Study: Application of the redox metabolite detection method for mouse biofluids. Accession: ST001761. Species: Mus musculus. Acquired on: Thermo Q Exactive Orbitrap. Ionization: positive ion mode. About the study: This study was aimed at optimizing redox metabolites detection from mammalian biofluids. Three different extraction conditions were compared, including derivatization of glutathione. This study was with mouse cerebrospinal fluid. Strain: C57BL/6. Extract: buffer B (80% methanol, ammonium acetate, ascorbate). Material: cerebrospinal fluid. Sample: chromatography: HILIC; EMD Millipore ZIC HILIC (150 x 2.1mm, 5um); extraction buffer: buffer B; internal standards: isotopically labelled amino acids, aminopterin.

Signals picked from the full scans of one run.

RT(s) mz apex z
512 194.117 4.0e5 -
512 219.097 7.1e4 -
514 74.096 3.4e6 -
514 263.073 1.4e5 1
517 310.113 1.7e5 -
517 332.095 1.1e5 -
517 139.018 1.0e5 -
517 274.092 7.1e4 -
517 292.102 7.0e4 -
517 354.077 6.1e4 -
520 441.162 1.0e6 -
523 74.096 4.7e6 -
523 165.088 2.8e6 -
523 139.018 1.0e5 -
523 164.029 7.5e4 -
524 234.077 6.2e5 1
524 135.101 4.8e5 -
524 120.065 3.9e5 -
524 125.076 3.4e5 -
524 442.166 1.9e5 1
524 144.982 1.5e5 -
524 521.381 1.2e5 -
524 102.055 7.3e4 -
524 144.927 7.0e4 -
526 178.059 2.7e5 -
526 104.071 2.3e5 -
526 244.079 2.3e5 -
526 177.051 6.1e4 -
527 156.077 1.4e6 1
530 118.079 3.9e5 -
530 164.085 1.5e5 -
532 165.088 3.2e6 -
532 203.052 2.5e6 1
532 187.070 5.9e5 -
532 493.350 1.1e5 -
532 219.026 8.1e4 -
532 383.115 7.8e4 -
532 140.002 6.6e4 -
533 180.978 1.1e5 -
533 165.051 1.0e5 -
533 154.059 9.0e4 -
533 302.070 7.2e4 -
533 164.091 6.9e4 -
533 250.050 6.6e4 -
533 132.081 6.4e4 -
533 181.028 6.1e4 -
535 165.001 6.0e4 -
536 132.082 6.8e4 -
538 90.055 2.7e5 -
538 94.062 1.0e5 -
538 221.003 5.9e4 -
539 132.077 9.6e6 1
539 147.076 1.1e6 -
539 133.074 8.7e4 -
539 391.101 7.0e4 -
541 307.026 2.2e5 -
541 434.027 5.8e4 -
542 258.110 7.8e4 -
542 132.071 6.8e4 -
544 390.051 7.1e4 -
544 306.029 6.3e4 -
545 231.982 4.0e5 1
545 97.991 1.1e5 -
547 131.053 7.3e5 1
547 126.022 3.4e5 -
547 406.028 6.9e4 -
548 135.101 4.7e5 -
548 159.998 3.4e5 1
548 440.976 1.8e5 -
548 169.986 1.3e5 -
548 129.066 1.2e5 -
548 130.046 9.8e4 -
548 247.956 5.7e4 -
550 74.096 4.6e6 -
550 148.080 1.4e6 1
550 114.091 5.7e5 -
550 101.071 1.8e5 -
550 171.076 1.7e5 -
550 147.070 1.7e5 -
550 130.044 1.4e5 -
550 131.047 6.1e4 -
550 217.129 5.9e4 -
551 147.076 2.3e7 1
551 130.050 1.8e7 -
551 169.058 4.0e6 1
551 84.044 6.4e5 1
551 151.048 6.4e5 1
551 152.032 3.4e5 1
551 400.033 1.0e5 -
551 225.053 6.2e4 -
551 365.086 6.1e4 -
553 185.032 3.2e5 1
553 148.073 1.6e5 -
553 147.083 1.3e5 -
553 253.964 1.3e5 -
553 130.055 1.1e5 -
553 132.054 1.1e5 -
554 130.045 1.2e5 -
554 207.014 7.5e4 -
556 191.040 8.8e5 1
556 359.091 1.2e5 -
556 226.050 8.2e4 -
556 353.074 5.9e4 -
557 74.096 4.9e6 -
557 114.091 5.4e5 -
557 135.101 4.7e5 -
557 147.070 1.6e5 -
557 250.051 7.8e4 -
557 210.072 6.5e4 -
559 102.128 1.8e5 -
559 213.022 1.1e5 -
559 209.038 7.5e4 -
559 253.014 6.7e4 -
566 365.105 1.6e5 1
568 128.953 8.0e5 -
576 203.223 5.7e4 -
577 128.953 7.1e5 -
579 227.114 1.3e5 1
580 139.018 1.5e5 -
580 150.014 1.0e5 -
580 136.064 8.0e4 -
582 106.050 9.3e4 -
583 130.159 5.8e5 -
583 154.074 4.8e5 -
583 146.980 7.5e4 -
583 198.038 6.2e4 -
586 128.953 7.3e5 -
588 114.091 4.6e5 -
592 183.019 9.1e4 -
594 139.055 1.7e5 -
595 114.091 4.5e5 -
595 176.103 1.6e5 -
595 198.085 9.1e4 -
597 139.018 1.6e5 -
597 159.076 1.2e5 -
598 113.107 8.0e4 -
602 128.953 7.7e5 -
604 74.096 4.6e6 -
604 139.123 2.5e5 1
604 241.129 2.4e5 -
604 156.077 2.3e5 -
604 148.060 6.3e4 -
606 166.071 1.0e6 1
606 212.043 1.1e5 -
606 186.944 8.9e4 -
608 276.118 1.2e5 -
608 210.035 1.2e5 -
611 123.040 2.5e5 -
611 162.929 9.5e4 -
613 234.917 7.0e4 -
615 202.921 1.6e5 -
615 144.927 1.3e5 -
617 128.953 8.0e5 -
617 97.991 1.6e5 -
617 136.950 1.0e5 -
617 365.105 5.8e4 -
619 74.096 3.7e6 -
619 114.091 4.4e5 -
619 111.092 8.4e4 -
622 139.018 1.6e5 -
624 271.027 9.1e4 -
626 249.045 2.3e5 -
630 222.982 1.6e5 -
630 244.964 1.4e5 -
630 172.980 6.1e4 -
633 150.998 3.3e5 -
637 123.040 2.2e5 -
637 141.051 9.2e4 -
639 74.096 3.9e6 -
643 203.052 5.8e4 -
648 233.149 7.5e4 -
650 309.984 9.1e4 -
650 216.018 7.2e4 -
652 252.992 7.3e5 1
652 181.008 4.3e5 -
652 274.975 2.4e5 -
652 482.997 2.2e5 1
652 476.979 1.0e5 -
652 504.980 9.0e4 -
652 268.967 7.1e4 -
654 114.091 4.1e5 -
657 162.998 7.0e4 -
659 74.096 2.8e6 -
659 221.998 1.5e5 -
668 104.107 4.2e5 -
670 308.950 6.0e4 -
674 128.953 6.3e5 -
676 104.107 5.8e5 1
676 139.018 1.4e5 -
681 74.096 1.8e6 -
687 74.096 3.2e6 -
687 114.091 4.7e5 -
694 164.067 1.4e5 -
698 156.948 1.2e5 -
698 217.007 6.4e4 -
700 74.096 2.4e6 -
700 232.984 6.1e4 -
703 114.091 4.4e5 -
709 619.165 2.1e5 1
711 164.920 2.5e5 -
